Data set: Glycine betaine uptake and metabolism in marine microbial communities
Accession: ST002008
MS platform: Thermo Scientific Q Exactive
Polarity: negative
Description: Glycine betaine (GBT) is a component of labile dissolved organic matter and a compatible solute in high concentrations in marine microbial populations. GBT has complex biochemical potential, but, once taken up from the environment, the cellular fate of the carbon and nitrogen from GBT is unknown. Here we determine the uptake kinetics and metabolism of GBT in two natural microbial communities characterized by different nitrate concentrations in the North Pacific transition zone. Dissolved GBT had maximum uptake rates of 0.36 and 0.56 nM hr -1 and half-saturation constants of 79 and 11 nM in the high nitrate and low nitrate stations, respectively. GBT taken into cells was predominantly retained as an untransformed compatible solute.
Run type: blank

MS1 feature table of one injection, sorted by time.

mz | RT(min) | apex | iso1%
148.9611 | 12.90 | 2.7e5 | -
138.0664 | 12.90 | 2.7e5 | -
173.0826 | 12.90 | 2.2e5 | -
114.0186 | 12.90 | 1.7e5 | -
125.0346 | 12.90 | 1.6e5 | -
96.0080 | 12.90 | 1.5e5 | -
111.0189 | 12.90 | 1.5e5 | -
152.0458 | 12.90 | 1.3e5 | -
127.0502 | 12.90 | 1.3e5 | -
129.0912 | 12.90 | 1.2e5 | -
134.9810 | 12.90 | 9.7e4 | -
110.0349 | 12.93 | 2.8e5 | -
210.0592 | 12.93 | 1.6e5 | -
171.1384 | 12.93 | 1.3e5 | -
171.0670 | 12.94 | 6.9e5 | -
159.0669 | 12.94 | 6.6e5 | -
133.0510 | 12.94 | 6.5e5 | -
136.0507 | 12.94 | 6.4e5 | -
90.0086 | 12.94 | 5.8e5 | -
147.0668 | 12.94 | 5.6e5 | -
175.0620 | 12.94 | 5.4e5 | -
150.0665 | 12.94 | 5.0e5 | -
107.0433 | 12.94 | 4.5e5 | -
189.0778 | 12.94 | 4.2e5 | -
162.0666 | 12.94 | 4.1e5 | -
144.0559 | 12.94 | 3.8e5 | -
198.0782 | 12.94 | 3.6e5 | -
160.0509 | 12.94 | 3.3e5 | -
213.0886 | 12.94 | 3.2e5 | -
116.0245 | 12.94 | 3.1e5 | -
210.0783 | 12.94 | 3.0e5 | -
201.0778 | 12.94 | 2.8e5 | -
121.0398 | 12.94 | 2.8e5 | -
119.0241 | 12.94 | 2.6e5 | -
161.0461 | 12.94 | 2.4e5 | -
190.0731 | 12.94 | 2.4e5 | -
173.0462 | 12.94 | 2.4e5 | -
137.0347 | 12.94 | 1.8e5 | -
135.9442 | 12.94 | 1.2e5 | -
61.0173 | 12.98 | 4.3e5 | -
60.9794 | 12.98 | 2.5e5 | -
63.9995 | 12.98 | 1.4e5 | -
88.0029 | 12.99 | 1.1e5 | -
117.0185 | 13.01 | 1.5e5 | -
162.9594 | 13.01 | 1.4e5 | -
82.0287 | 13.02 | 3.7e5 | -
198.9557 | 13.04 | 1.4e5 | -
125.8991 | 13.07 | 1.1e5 | -
304.9208 | 13.08 | 1.6e5 | -
248.9225 | 13.08 | 1.5e5 | -
96.9590 | 13.12 | 2.1e5 | -
222.9147 | 13.12 | 1.5e5 | -
129.0912 | 13.12 | 1.3e5 | -
123.9011 | 13.13 | 1.9e5 | -
171.1384 | 13.13 | 1.3e5 | -
132.9834 | 13.15 | 3.5e5 | -
76.9688 | 13.15 | 1.6e5 | -
214.9335 | 13.15 | 1.2e5 | -
61.0174 | 13.16 | 7.4e5 | -
102.0550 | 13.16 | 1.2e5 | -
140.9647 | 13.18 | 3.8e5 | -
134.9810 | 13.18 | 1.3e5 | -
339.9047 | 13.20 | 2.3e5 | -
105.9348 | 13.20 | 1.7e5 | -
60.8697 | 13.21 | 6.4e5 | -
246.9301 | 13.21 | 2.7e5 | -
60.9571 | 13.21 | 2.5e5 | -
125.0346 | 13.21 | 8.1e4 | -
61.0270 | 13.23 | 3.7e5 | -
75.9934 | 13.23 | 2.8e5 | -
61.0041 | 13.26 | 3.0e5 | -
256.9112 | 13.26 | 2.1e5 | -
60.9567 | 13.27 | 3.6e5 | -
122.0346 | 13.32 | 6.3e5 | -
117.0186 | 13.34 | 2.1e5 | -
60.9736 | 13.34 | 1.8e5 | -
81.0446 | 13.35 | 7.6e5 | -
107.0240 | 13.35 | 7.5e5 | -
159.0669 | 13.35 | 7.4e5 | -
98.0236 | 13.35 | 7.0e5 | -
86.0236 | 13.35 | 6.7e5 | -
118.0400 | 13.35 | 6.3e5 | -
99.0189 | 13.35 | 5.4e5 | -
202.0730 | 13.35 | 4.3e5 | -
74.0235 | 13.35 | 3.9e5 | -
96.0080 | 13.35 | 2.7e5 | -
213.0889 | 13.35 | 2.5e5 | -
171.9906 | 13.37 | 3.9e5 | -
280.9058 | 13.37 | 1.7e5 | -
88.0028 | 13.37 | 1.5e5 | -
248.9224 | 13.40 | 1.8e5 | -
87.0188 | 13.40 | 1.7e5 | -
172.9762 | 13.41 | 2.7e5 | -
100.9845 | 13.43 | 3.5e5 | -
162.9593 | 13.43 | 1.5e5 | -
61.0270 | 13.45 | 3.4e5 | -
60.9796 | 13.46 | 2.4e5 | -
171.1383 | 13.46 | 1.5e5 | -
61.0056 | 13.48 | 2.2e5 | -
112.9981 | 13.48 | 1.1e5 | -
188.9539 | 13.50 | 1.7e5 | -
272.9245 | 13.53 | 1.7e5 | -
135.9442 | 13.53 | 1.4e5 | -
88.0028 | 13.54 | 1.6e5 | -
190.9745 | 13.56 | 2.1e5 | -
116.9334 | 13.56 | 1.1e5 | -
60.9737 | 13.57 | 1.6e5 | -
60.8695 | 13.61 | 7.1e5 | -
116.9275 | 13.61 | 5.6e5 | -
171.1384 | 13.61 | 1.0e5 | -
122.0349 | 13.62 | 2.9e5 | -
107.0240 | 13.62 | 2.1e5 | -
72.0079 | 13.62 | 2.1e5 | -
138.0187 | 13.62 | 1.4e5 | -
97.0396 | 13.62 | 1.4e5 | -
61.0361 | 13.64 | 2.7e5 | -
149.0460 | 13.67 | 1.1e5 | -
100.0393 | 13.67 | 1.1e5 | -
114.0186 | 13.69 | 2.1e5 | -
215.0740 | 13.69 | 2.0e5 | -
100.0029 | 13.69 | 1.0e5 | -
60.8695 | 13.70 | 7.4e5 | -
131.0354 | 13.70 | 5.4e5 | -
120.0557 | 13.70 | 4.4e5 | -
163.0618 | 13.70 | 3.9e5 | -
121.0509 | 13.70 | 3.5e5 | -
134.0350 | 13.70 | 3.5e5 | -
175.0618 | 13.70 | 3.2e5 | -
133.0510 | 13.70 | 3.1e5 | -
107.0433 | 13.70 | 2.8e5 | -
189.0776 | 13.70 | 2.7e5 | -
147.0667 | 13.70 | 2.5e5 | -
186.0780 | 13.70 | 2.4e5 | -
124.0506 | 13.70 | 1.7e5 | -
367.0363 | 13.72 | 3.1e5 | -
149.0084 | 13.72 | 1.2e5 | -
60.9567 | 13.73 | 3.2e5 | -
176.9320 | 13.73 | 2.8e5 | -
214.0809 | 13.73 | 2.2e5 | -
194.9302 | 13.73 | 1.6e5 | -
162.9589 | 13.73 | 1.2e5 | -
177.0776 | 13.73 | 1.1e5 | -
99.0189 | 13.75 | 1.8e5 | -
210.0591 | 13.75 | 1.6e5 | -
234.9233 | 13.75 | 8.8e4 | -
63.9995 | 13.78 | 2.0e5 | -
142.9723 | 13.80 | 3.6e5 | -
117.0183 | 13.80 | 1.2e5 | -
434.8138 | 13.83 | 1.8e5 | -
61.0269 | 13.84 | 3.9e5 | -
138.9368 | 13.84 | 2.9e5 | -
171.1385 | 13.86 | 1.6e5 | -
314.8770 | 13.91 | 6.3e5 | -
97.0101 | 13.91 | 4.9e5 | -
174.9368 | 13.91 | 4.8e5 | -
97.0084 | 13.91 | 4.7e5 | -
95.9511 | 13.94 | 3.2e5 | -
198.9271 | 13.94 | 2.8e5 | -
196.8850 | 13.94 | 1.8e5 | -
227.9521 | 13.96 | 4.5e5 | -
198.9187 | 13.96 | 4.0e5 | -
100.9591 | 13.96 | 2.6e5 | -
232.8744 | 13.97 | 4.7e5 | -
81.9520 | 13.97 | 4.4e5 | -
157.1226 | 13.97 | 4.0e5 | -
213.0733 | 13.97 | 2.8e5 | -
218.9051 | 13.99 | 3.1e5 | -
218.8938 | 13.99 | 2.9e5 | -
82.0287 | 14.00 | 6.7e5 | -
82.0399 | 14.00 | 5.5e5 | -
81.0446 | 14.00 | 5.3e5 | -
103.9978 | 14.02 | 4.1e5 | -
283.2648 | 14.02 | 4.0e5 | -
115.0754 | 14.04 | 4.6e5 | -
88.0029 | 14.04 | 2.8e5 | -
152.9168 | 14.08 | 7.5e5 | -
96.7141 | 14.08 | 4.0e5 | -
105.0448 | 14.13 | 7.6e5 | -
157.0513 | 14.13 | 7.4e5 | -
118.0400 | 14.13 | 7.1e5 | -
133.0511 | 14.13 | 5.4e5 | -
121.0398 | 14.13 | 2.7e5 | -
137.9399 | 14.15 | 3.0e5 | -
249.9703 | 14.15 | 1.6e5 | -
122.0350 | 14.18 | 7.6e5 | -
136.0507 | 14.18 | 6.9e5 | -
163.0619 | 14.18 | 6.5e5 | -
134.0351 | 14.18 | 6.0e5 | -
107.0434 | 14.18 | 5.7e5 | -
108.0192 | 14.18 | 3.7e5 | -
138.0663 | 14.18 | 3.4e5 | -
95.0240 | 14.18 | 3.3e5 | -
111.0553 | 14.18 | 3.1e5 | -
434.8139 | 14.18 | 2.4e5 | -
114.0187 | 14.20 | 2.5e5 | -
196.8850 | 14.21 | 2.7e5 | -
259.8401 | 14.23 | 1.2e5 | -
166.0537 | 14.26 | 1.5e5 | -
129.0548 | 14.26 | 1.1e5 | -
238.8789 | 14.28 | 1.8e5 | -
63.9995 | 14.28 | 1.6e5 | -
65.0134 | 14.29 | 7.6e5 | -
131.0355 | 14.29 | 5.9e5 | -
66.0086 | 14.29 | 5.8e5 | -
93.0083 | 14.29 | 2.1e5 | -
72.0079 | 14.29 | 1.8e5 | -
146.0715 | 14.29 | 1.4e5 | -
116.0244 | 14.29 | 1.3e5 | -
164.0458 | 14.29 | 1.0e5 | -
158.9339 | 14.31 | 1.6e5 | -
105.9348 | 14.31 | 1.2e5 | -
176.9320 | 14.33 | 2.0e5 | -
100.0030 | 14.33 | 1.2e5 | -
227.9554 | 14.34 | 1.9e5 | -
171.1384 | 14.34 | 1.4e5 | -
242.9045 | 14.34 | 1.1e5 | -
205.1595 | 14.36 | 2.0e5 | -
60.9574 | 14.36 | 1.8e5 | -
112.9847 | 14.36 | 1.0e5 | -
76.9688 | 14.37 | 1.1e5 | -
187.0621 | 14.37 | 8.9e4 | -
89.0233 | 14.39 | 1.4e5 | -
60.9566 | 14.41 | 3.4e5 | -
135.9442 | 14.41 | 1.7e5 | -
249.9704 | 14.41 | 1.5e5 | -
65.9972 | 14.41 | 1.1e5 | -
61.0359 | 14.44 | 3.4e5 | -
115.0390 | 14.46 | 1.7e5 | -
61.0269 | 14.47 | 3.4e5 | -
123.9011 | 14.47 | 1.5e5 | -
166.0536 | 14.49 | 1.7e5 | -
80.0106 | 14.49 | 1.4e5 | -
198.0782 | 14.49 | 1.3e5 | -
101.0233 | 14.50 | 1.5e5 | -
112.9846 | 14.50 | 1.3e5 | -
61.0018 | 14.52 | 7.6e5 | -
100.0394 | 14.52 | 1.1e5 | -
60.9784 | 14.54 | 2.3e5 | -
98.9657 | 14.54 | 2.0e5 | -
61.0096 | 14.54 | 1.5e5 | -
157.0116 | 14.54 | 1.1e5 | -
101.0597 | 14.55 | 2.2e5 | -
216.0888 | 14.55 | 1.3e5 | -
227.9536 | 14.58 | 2.1e5 | -
115.0754 | 14.60 | 3.5e5 | -
214.0806 | 14.60 | 2.2e5 | -
163.0618 | 14.63 | 6.6e5 | -
159.0669 | 14.63 | 5.1e5 | -
121.0509 | 14.63 | 5.0e5 | -
175.0620 | 14.63 | 4.3e5 | -
186.0780 | 14.63 | 3.9e5 | -
107.0240 | 14.63 | 3.7e5 | -
90.0086 | 14.63 | 2.3e5 | -
137.0348 | 14.63 | 2.2e5 | -
160.0509 | 14.63 | 2.1e5 | -
202.0733 | 14.63 | 2.0e5 | -
172.0623 | 14.63 | 1.9e5 | -
173.0461 | 14.63 | 1.3e5 | -
116.0244 | 14.63 | 1.0e5 | -
80.9156 | 14.65 | 1.1e5 | -
225.0893 | 14.65 | 7.7e4 | -
249.9704 | 14.67 | 1.4e5 | -
89.0233 | 14.67 | 1.1e5 | -
133.9841 | 14.70 | 1.1e5 | -
61.9985 | 14.72 | 1.9e5 | -
111.0189 | 14.72 | 1.4e5 | -
206.9521 | 14.72 | 1.3e5 | -
108.0555 | 14.72 | 1.1e5 | -
117.0183 | 14.73 | 1.9e5 | -
100.0029 | 14.73 | 8.2e4 | -
227.9501 | 14.75 | 2.0e5 | -
97.0396 | 14.75 | 2.0e5 | -
133.0592 | 14.75 | 1.3e5 | -
136.0506 | 14.78 | 7.5e5 | -
171.0670 | 14.78 | 5.8e5 | -
122.0349 | 14.78 | 4.9e5 | -
133.0510 | 14.78 | 4.6e5 | -
157.0512 | 14.78 | 4.4e5 | -
124.0507 | 14.78 | 3.4e5 | -
189.0777 | 14.78 | 3.4e5 | -
121.0397 | 14.78 | 3.0e5 | -
144.0559 | 14.78 | 2.9e5 | -
138.0663 | 14.78 | 2.8e5 | -
149.0460 | 14.78 | 2.5e5 | -
108.0192 | 14.78 | 2.5e5 | -
177.0776 | 14.78 | 2.5e5 | -
93.0083 | 14.78 | 2.4e5 | -
161.0461 | 14.78 | 2.1e5 | -
146.0716 | 14.78 | 1.9e5 | -
72.0079 | 14.78 | 1.7e5 | -
190.9745 | 14.78 | 1.4e5 | -
190.0731 | 14.78 | 1.2e5 | -
101.0345 | 14.79 | 1.1e5 | -
240.8710 | 14.81 | 1.7e5 | -
114.9352 | 14.84 | 1.8e5 | -
60.9669 | 14.86 | 5.0e5 | -
61.9982 | 14.86 | 2.3e5 | -
304.9206 | 14.86 | 1.1e5 | -
176.9322 | 14.86 | 9.3e4 | -
61.0035 | 14.89 | 6.5e5 | -
60.9798 | 14.89 | 5.5e5 | -
101.0233 | 14.89 | 1.5e5 | -
63.9995 | 14.95 | 1.9e5 | -
203.9285 | 14.95 | 1.7e5 | -
122.0350 | 14.97 | 5.9e5 | -
108.0193 | 14.97 | 3.5e5 | -
172.0623 | 14.97 | 2.6e5 | -
227.9511 | 14.97 | 2.1e5 | -
188.9539 | 14.97 | 1.5e5 | -
190.0732 | 14.97 | 1.1e5 | -
100.0030 | 14.97 | 1.0e5 | -
61.0054 | 15.00 | 2.0e5 | -
222.9147 | 15.00 | 1.8e5 | -
227.9469 | 15.00 | 1.7e5 | -
61.0359 | 15.02 | 3.7e5 | -
97.0396 | 15.02 | 1.7e5 | -
80.0106 | 15.02 | 1.5e5 | -
112.9982 | 15.02 | 1.3e5 | -
96.0080 | 15.02 | 1.2e5 | -
61.0166 | 15.03 | 6.4e5 | -
88.0029 | 15.03 | 1.8e5 | -
133.9842 | 15.03 | 1.3e5 | -
60.9672 | 15.05 | 6.1e5 | -
61.0173 | 15.05 | 5.5e5 | -
87.0189 | 15.05 | 2.1e5 | -
85.0284 | 15.06 | 1.1e5 | -
101.0345 | 15.06 | 9.3e4 | -
105.9349 | 15.08 | 1.2e5 | -
141.0005 | 15.08 | 9.7e4 | -
61.0096 | 15.10 | 1.6e5 | -
115.0391 | 15.11 | 1.7e5 | -
92.0495 | 15.14 | 2.0e5 | -
198.9557 | 15.14 | 1.1e5 | -
80.9157 | 15.14 | 1.1e5 | -
138.0188 | 15.16 | 1.8e5 | -
61.0368 | 15.16 | 1.6e5 | -
304.9208 | 15.16 | 1.4e5 | -
227.9481 | 15.18 | 1.7e5 | -
102.0549 | 15.18 | 1.1e5 | -
257.9217 | 15.18 | 1.1e5 | -
162.9594 | 15.19 | 1.4e5 | -
93.0335 | 15.21 | 4.0e5 | -
61.0014 | 15.22 | 7.5e5 | -
60.8697 | 15.22 | 6.8e5 | -
205.1594 | 15.22 | 2.3e5 | -
94.9920 | 15.22 | 8.4e4 | -
140.9647 | 15.24 | 3.9e5 | -
132.9834 | 15.25 | 4.0e5 | -
246.9300 | 15.25 | 2.1e5 | -
161.0461 | 15.25 | 1.3e5 | -
108.0386 | 15.25 | 1.2e5 | -
134.9810 | 15.27 | 1.8e5 | -
256.9113 | 15.27 | 1.6e5 | -
112.9846 | 15.27 | 1.2e5 | -
133.9842 | 15.30 | 1.5e5 | -
61.0168 | 15.32 | 6.3e5 | -
114.9350 | 15.32 | 1.0e5 | -
98.9657 | 15.32 | 1.0e5 | -
214.0805 | 15.34 | 2.0e5 | -
135.0555 | 15.34 | 1.3e5 | -
60.9789 | 15.35 | 2.8e5 | -
156.9424 | 15.35 | 2.5e5 | -
117.9277 | 15.35 | 1.6e5 | -
100.0393 | 15.35 | 1.5e5 | -
158.0465 | 15.35 | 1.3e5 | -
112.9982 | 15.35 | 1.2e5 | -
118.0400 | 15.37 | 6.4e5 | -
90.0086 | 15.37 | 4.4e5 | -
133.0398 | 15.37 | 2.5e5 | -
173.0462 | 15.37 | 2.3e5 | -
146.0351 | 15.37 | 2.2e5 | -
89.0134 | 15.37 | 1.4e5 | -
101.0346 | 15.37 | 1.2e5 | -
89.0232 | 15.37 | 1.1e5 | -
73.0283 | 15.38 | 2.7e5 | -
280.9059 | 15.38 | 2.5e5 | -
272.9246 | 15.38 | 2.0e5 | -
180.9575 | 15.40 | 4.6e5 | -
160.0509 | 15.40 | 2.5e5 | -
201.0779 | 15.40 | 2.3e5 | -
146.0715 | 15.40 | 2.2e5 | -
184.0623 | 15.40 | 2.1e5 | -
222.9148 | 15.40 | 1.5e5 | -
127.0504 | 15.40 | 1.5e5 | -
178.0617 | 15.40 | 1.4e5 | -
144.0559 | 15.41 | 2.2e5 | -
139.0504 | 15.41 | 1.4e5 | -
103.9979 | 15.41 | 1.3e5 | -
114.0186 | 15.43 | 2.6e5 | -
339.9046 | 15.43 | 1.3e5 | -
214.9334 | 15.43 | 1.1e5 | -
130.0401 | 15.45 | 7.5e5 | -
157.0512 | 15.45 | 7.4e5 | -
95.0240 | 15.45 | 7.3e5 | -
159.0669 | 15.45 | 6.8e5 | -
110.0349 | 15.45 | 6.7e5 | -
124.0506 | 15.45 | 6.5e5 | -
105.0447 | 15.45 | 6.5e5 | -
150.0665 | 15.45 | 6.4e5 | -
133.0510 | 15.45 | 6.4e5 | -
